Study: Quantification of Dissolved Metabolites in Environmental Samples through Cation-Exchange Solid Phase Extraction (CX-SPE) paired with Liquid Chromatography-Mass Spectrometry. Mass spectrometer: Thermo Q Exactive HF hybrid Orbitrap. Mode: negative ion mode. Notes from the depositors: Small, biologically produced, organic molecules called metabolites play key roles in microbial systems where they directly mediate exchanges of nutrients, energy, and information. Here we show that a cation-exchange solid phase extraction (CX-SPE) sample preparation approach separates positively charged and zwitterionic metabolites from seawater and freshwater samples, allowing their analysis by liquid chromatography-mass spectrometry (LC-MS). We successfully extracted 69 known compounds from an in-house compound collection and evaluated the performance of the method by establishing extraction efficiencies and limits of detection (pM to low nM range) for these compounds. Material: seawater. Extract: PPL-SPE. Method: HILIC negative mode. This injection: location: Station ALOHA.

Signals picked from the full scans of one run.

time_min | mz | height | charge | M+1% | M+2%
1.30 | 224.013 | 1.2e5 | - | - | -
1.30 | 93.020 | 8.8e4 | - | - | -
1.30 | 237.090 | 8.2e4 | - | - | -
1.30 | 230.105 | 7.3e4 | - | - | -
1.30 | 68.024 | 5.7e4 | - | - | -
1.30 | 227.482 | 5.4e4 | - | - | -
1.30 | 87.019 | 5.2e4 | - | - | -
1.30 | 241.085 | 5.2e4 | - | - | -
1.30 | 215.105 | 5.0e4 | - | - | -
1.30 | 254.104 | 4.8e4 | - | - | -
1.30 | 172.142 | 4.4e4 | - | - | -
1.30 | 240.089 | 4.0e4 | - | - | -
1.30 | 211.912 | 3.9e4 | - | - | -
1.30 | 123.030 | 3.8e4 | - | - | -
1.31 | 311.169 | 2.3e5 | - | - | -
1.31 | 225.089 | 1.2e5 | - | - | -
1.31 | 133.040 | 1.2e5 | - | - | -
1.31 | 196.065 | 1.1e5 | - | - | -
1.31 | 297.154 | 9.6e4 | - | - | -
1.31 | 76.987 | 9.2e4 | - | - | -
1.31 | 156.056 | 9.0e4 | - | - | -
1.31 | 212.019 | 7.0e4 | - | - | -
1.31 | 227.105 | 6.4e4 | - | - | -
1.31 | 189.089 | 4.7e4 | - | - | -
1.31 | 179.093 | 4.4e4 | - | - | -
1.31 | 147.056 | 4.3e4 | - | - | -
1.31 | 250.145 | 4.1e4 | - | - | -
1.33 | 109.051 | 1.1e5 | - | - | -
1.33 | 191.094 | 1.0e5 | - | - | -
1.33 | 84.019 | 7.8e4 | - | - | -
1.33 | 187.073 | 6.1e4 | - | - | -
1.33 | 61.010 | 5.1e4 | - | - | -
1.33 | 233.155 | 4.9e4 | - | - | -
1.33 | 170.101 | 4.8e4 | - | - | -
1.33 | 137.071 | 4.6e4 | - | - | -
1.33 | 82.960 | 4.2e4 | - | - | -
1.35 | 337.907 | 1.0e5 | - | - | -
1.35 | 261.114 | 4.0e4 | - | - | -
1.36 | 61.027 | 6.3e4 | - | - | -
1.36 | 241.218 | 4.4e4 | - | - | -
1.39 | 251.097 | 1.2e5 | - | - | -
1.39 | 176.094 | 6.2e4 | - | - | -
1.39 | 149.054 | 4.0e4 | - | - | -
1.39 | 172.051 | 3.8e4 | - | - | -
1.41 | 239.129 | 1.1e5 | - | - | -
1.41 | 178.073 | 5.3e4 | - | - | -
1.41 | 158.035 | 5.0e4 | - | - | -
1.41 | 255.070 | 4.4e4 | - | - | -
1.41 | 164.065 | 4.4e4 | - | - | -
1.41 | 228.205 | 4.0e4 | - | - | -
1.42 | 236.097 | 2.6e5 | - | - | -
1.42 | 174.078 | 1.3e5 | - | - | -
1.42 | 148.062 | 1.3e5 | - | - | -
1.42 | 115.029 | 1.2e5 | - | - | -
1.42 | 169.052 | 8.0e4 | - | - | -
1.42 | 93.045 | 7.3e4 | - | - | -
1.42 | 378.865 | 4.8e4 | - | - | -
1.44 | 293.177 | 2.7e5 | 1 | 23 | -
1.44 | 309.172 | 5.0e4 | - | - | -
1.44 | 322.876 | 4.9e4 | - | - | -
1.44 | 167.836 | 4.9e4 | - | - | -
1.44 | 274.975 | 4.5e4 | - | - | -
1.46 | 244.965 | 1.1e5 | - | - | -
1.46 | 187.134 | 6.3e4 | - | - | -
1.46 | 304.969 | 6.1e4 | - | - | -
1.46 | 272.978 | 3.7e4 | - | - | -
1.47 | 242.966 | 1.1e5 | - | - | -
1.47 | 308.114 | 9.9e4 | - | - | -
1.47 | 185.154 | 8.2e4 | - | - | -
1.49 | 334.876 | 2.6e5 | - | - | -
1.49 | 253.145 | 1.9e5 | - | - | -
1.49 | 332.878 | 1.3e5 | - | - | -
1.49 | 336.874 | 1.1e5 | - | - | -
1.49 | 142.040 | 9.0e4 | - | - | -
1.49 | 125.899 | 4.6e4 | - | - | -
1.49 | 182.047 | 4.5e4 | - | - | -
1.49 | 256.982 | 4.1e4 | - | - | -
1.50 | 134.072 | 2.0e5 | - | - | -
1.50 | 135.056 | 1.2e5 | - | - | -
1.50 | 94.040 | 1.0e5 | - | - | -
1.50 | 158.047 | 9.9e4 | - | - | -
1.50 | 209.155 | 9.5e4 | - | - | -
1.50 | 352.933 | 8.5e4 | - | - | -
1.50 | 256.842 | 7.5e4 | - | - | -
1.50 | 147.031 | 7.3e4 | - | - | -
1.50 | 94.004 | 6.2e4 | - | - | -
1.50 | 300.972 | 5.6e4 | - | - | -
1.50 | 258.980 | 5.3e4 | - | - | -
1.52 | 256.965 | 1.7e5 | - | - | -
1.52 | 254.967 | 1.6e5 | - | - | -
1.52 | 275.060 | 1.2e5 | - | - | -
1.52 | 302.970 | 6.8e4 | - | - | -
1.52 | 239.060 | 5.9e4 | - | - | -
1.54 | 195.066 | 1.5e5 | - | - | -
1.54 | 173.118 | 1.3e5 | - | - | -
1.54 | 258.840 | 1.1e5 | - | - | -
1.54 | 156.056 | 9.9e4 | - | - | -
1.54 | 155.036 | 9.3e4 | - | - | -
1.54 | 209.095 | 9.3e4 | - | - | -
1.54 | 255.080 | 8.8e4 | - | - | -
